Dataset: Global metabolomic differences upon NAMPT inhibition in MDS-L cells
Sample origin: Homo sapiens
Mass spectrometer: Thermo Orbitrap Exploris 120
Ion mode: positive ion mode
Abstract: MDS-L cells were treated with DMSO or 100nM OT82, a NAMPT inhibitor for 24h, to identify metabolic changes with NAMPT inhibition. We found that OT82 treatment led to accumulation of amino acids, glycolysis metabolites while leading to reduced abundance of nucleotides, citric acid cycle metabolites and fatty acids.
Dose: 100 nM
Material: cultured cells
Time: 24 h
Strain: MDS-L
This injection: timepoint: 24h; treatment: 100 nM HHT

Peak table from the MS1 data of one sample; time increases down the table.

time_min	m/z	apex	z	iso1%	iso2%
4.25	69.994	3.5e4	-	-	-
4.26	98.016	1.9e5	-	-	-
4.26	214.004	7.9e4	-	-	-
4.26	358.454	5.6e4	-	-	-
4.26	199.997	4.0e4	-	-	-
4.26	172.996	8.6e4	-	-	-
4.26	98.502	7.2e4	-	-	-
4.26	122.019	3.6e4	-	-	-
4.27	143.959	1.1e5	-	-	-
4.27	112.021	6.3e4	-	-	-
4.27	306.892	5.9e4	-	-	-
4.27	137.483	5.8e4	-	-	-
4.27	354.874	4.4e4	-	-	-
4.27	169.002	4.0e4	-	-	-
4.27	225.987	3.8e4	-	-	-
4.27	288.889	3.5e4	-	-	-
4.27	133.975	1.2e5	-	-	-
4.27	200.991	7.5e4	-	-	-
4.27	271.895	5.3e4	-	-	-
4.27	128.107	4.3e4	-	-	-
4.28	117.982	5.1e4	-	-	-
4.28	115.968	4.9e4	-	-	-
4.28	317.900	4.0e4	-	-	-
4.28	101.012	1.1e5	-	-	-
4.28	109.515	9.4e4	-	-	-
4.28	201.008	4.2e4	-	-	-
4.28	146.961	3.0e4	-	-	-
4.28	143.959	8.8e4	-	-	-
4.28	92.014	5.6e4	-	-	-
4.28	206.938	3.6e4	-	-	-
4.28	172.097	3.5e4	-	-	-
4.29	203.085	2.2e5	-	-	-
4.29	223.064	4.4e4	-	-	-
4.29	98.539	3.4e4	-	-	-
4.29	98.487	3.3e4	-	-	-
4.29	163.990	3.2e4	-	-	-
4.29	142.967	3.0e4	-	-	-
4.29	96.961	1.3e5	-	-	-
4.29	122.019	4.9e4	-	-	-
4.29	299.258	4.4e4	-	-	-
4.29	328.434	3.6e4	-	-	-
4.29	173.981	2.9e4	-	-	-
4.29	98.498	2.9e4	-	-	-
4.30	100.014	3.1e5	-	-	-
4.30	98.016	2.0e5	-	-	-
4.30	161.970	1.0e5	-	-	-
4.30	189.008	6.0e4	-	-	-
4.30	170.961	4.0e4	-	-	-
4.30	113.518	3.8e4	-	-	-
4.30	114.967	2.5e5	-	-	-
4.30	154.486	5.3e4	-	-	-
4.31	289.966	1.1e5	-	-	-
4.31	113.029	1.1e5	-	-	-
4.31	89.011	9.4e4	-	-	-
4.31	90.510	7.0e4	-	-	-
4.31	130.979	4.9e4	-	-	-
4.31	114.066	4.7e4	-	-	-
4.31	102.553	4.5e4	-	-	-
4.31	137.964	4.4e4	-	-	-
4.31	198.001	4.3e4	-	-	-
4.31	98.492	4.2e4	-	-	-
4.31	297.243	3.4e4	-	-	-
4.31	142.956	3.3e4	-	-	-
4.31	108.962	3.2e4	-	-	-
4.31	143.959	1.2e5	-	-	-
4.31	78.500	9.1e4	-	-	-
4.31	119.536	6.5e4	-	-	-
4.31	190.993	5.9e4	-	-	-
4.31	160.984	5.2e4	-	-	-
4.31	133.927	4.2e4	-	-	-
4.31	172.152	3.5e4	-	-	-
4.31	98.526	3.2e4	-	-	-
4.31	111.985	3.0e4	-	-	-
4.32	191.001	9.1e4	-	-	-
4.32	87.505	4.8e4	-	-	-
4.32	69.494	4.5e4	-	-	-
4.32	275.960	4.4e4	-	-	-
4.32	129.018	3.0e4	-	-	-
4.32	133.975	9.3e4	-	-	-
4.32	119.517	5.6e4	-	-	-
4.32	118.030	3.9e4	-	-	-
4.33	119.086	4.5e5	-	-	-
4.33	161.969	8.8e4	-	-	-
4.33	101.020	4.6e4	-	-	-
4.33	359.938	4.1e4	-	-	-
4.33	253.216	3.1e4	-	-	-
4.33	251.929	3.1e4	-	-	-
4.33	272.902	3.0e4	-	-	-
4.33	105.520	3.5e5	-	-	-
4.33	113.029	1.2e5	-	-	-
4.33	177.972	3.0e4	-	-	-
4.33	139.003	3.2e4	-	-	-
4.34	177.974	4.4e4	-	-	-
4.34	236.957	4.1e4	-	-	-
4.34	132.066	4.1e4	-	-	-
4.34	99.056	3.7e4	-	-	-
4.34	179.991	3.7e4	-	-	-
4.35	113.029	9.8e4	-	-	-
4.35	72.937	5.9e4	-	-	-
4.35	249.970	3.4e4	-	-	-
4.35	222.113	3.3e4	-	-	-
4.35	91.505	2.8e5	-	-	-
4.35	98.537	3.6e4	-	-	-
4.35	128.107	2.8e4	-	-	-
4.36	99.514	1.3e5	-	-	-
4.36	110.009	4.3e4	-	-	-
4.36	69.495	4.0e4	-	-	-
4.36	74.032	3.7e4	-	-	-
4.36	131.162	3.1e4	-	-	-
4.36	166.004	3.1e4	-	-	-
4.36	84.960	2.8e4	-	-	-
4.36	156.991	3.4e5	-	-	-
4.36	96.011	4.5e4	-	-	-
4.36	144.102	3.0e4	-	-	-
4.37	98.016	1.4e5	-	-	-
4.37	357.448	4.8e4	-	-	-
4.37	145.985	4.2e4	-	-	-
4.37	91.024	3.6e4	-	-	-
4.37	301.976	4.5e4	-	-	-
4.37	249.593	4.4e4	-	-	-
4.37	135.945	3.7e4	-	-	-
4.37	149.953	3.6e4	-	-	-
4.37	145.990	3.3e4	-	-	-
4.37	146.053	2.8e4	-	-	-
4.37	119.029	1.6e5	-	-	-
4.37	181.996	1.5e5	-	-	-
4.37	101.012	1.0e5	-	-	-
4.37	160.984	5.1e4	-	-	-
4.37	292.376	4.2e4	-	-	-
4.37	106.021	3.1e4	-	-	-
4.37	120.026	3.1e4	-	-	-
4.38	248.901	3.3e4	-	-	-
4.38	78.500	5.9e4	-	-	-
4.38	87.506	4.8e4	-	-	-
4.38	224.965	3.2e4	-	-	-
4.38	199.997	2.9e4	-	-	-
4.38	303.921	2.8e4	-	-	-
4.39	143.959	8.6e4	-	-	-
4.39	79.997	3.7e4	-	-	-
4.39	127.039	4.2e5	-	-	-
4.39	112.520	1.5e5	-	-	-
4.39	119.029	1.4e5	-	-	-
4.39	112.021	4.4e4	-	-	-
4.39	182.496	3.4e4	-	-	-
4.39	183.102	3.0e4	-	-	-
4.39	490.817	2.8e4	-	-	-
4.40	69.495	5.1e4	-	-	-
4.40	261.491	4.1e4	-	-	-
4.40	256.263	3.2e4	-	-	-
4.40	251.929	4.0e4	-	-	-
4.40	221.994	3.9e4	-	-	-
4.40	264.873	3.0e4	-	-	-
4.40	115.050	2.8e4	-	-	-
4.41	236.957	3.5e4	-	-	-
4.41	176.950	3.1e4	-	-	-
4.41	140.070	2.8e4	-	-	-
4.41	133.975	9.3e4	-	-	-
4.41	78.500	5.3e4	-	-	-
4.41	139.041	4.3e4	-	-	-
4.41	120.027	3.9e4	-	-	-
4.41	74.531	3.2e4	-	-	-
4.42	252.937	3.3e4	-	-	-
4.42	253.216	2.9e4	-	-	-
4.42	363.790	2.8e4	-	-	-
4.42	156.991	2.7e5	-	-	-
4.42	116.962	9.7e4	-	-	-
4.42	252.944	2.7e4	-	-	-
4.43	142.086	2.9e4	-	-	-
4.43	149.978	2.7e4	-	-	-
4.43	121.065	3.6e5	-	-	-
4.43	96.011	4.0e4	-	-	-
4.43	108.023	3.6e4	-	-	-
4.43	173.989	3.2e4	-	-	-
4.43	97.534	2.9e4	-	-	-
4.43	86.506	2.7e4	-	-	-
4.43	224.128	2.7e4	-	-	-
4.44	113.029	6.1e4	-	-	-
4.44	371.950	4.7e4	-	-	-
4.44	142.050	3.4e4	-	-	-
4.44	83.517	2.9e4	-	-	-
4.44	233.470	3.7e4	-	-	-
4.45	177.975	4.5e4	-	-	-
4.45	292.376	4.1e4	-	-	-
4.45	90.510	2.8e4	-	-	-
4.45	87.505	2.7e4	-	-	-
4.45	134.973	4.2e4	-	-	-
4.45	74.531	3.6e4	-	-	-
4.46	156.991	2.5e5	-	-	-
4.46	112.520	9.1e4	-	-	-
4.46	84.960	2.8e4	-	-	-
4.46	143.070	2.7e4	-	-	-
4.46	100.014	2.0e5	-	-	-
4.46	78.500	4.8e4	-	-	-
4.46	96.515	3.4e4	-	-	-
4.46	96.011	3.1e4	-	-	-
4.46	98.016	9.9e4	-	-	-
4.46	113.029	7.0e4	-	-	-
4.47	119.028	3.3e4	-	-	-
4.47	101.011	9.4e4	-	-	-
4.47	301.976	4.4e4	-	-	-
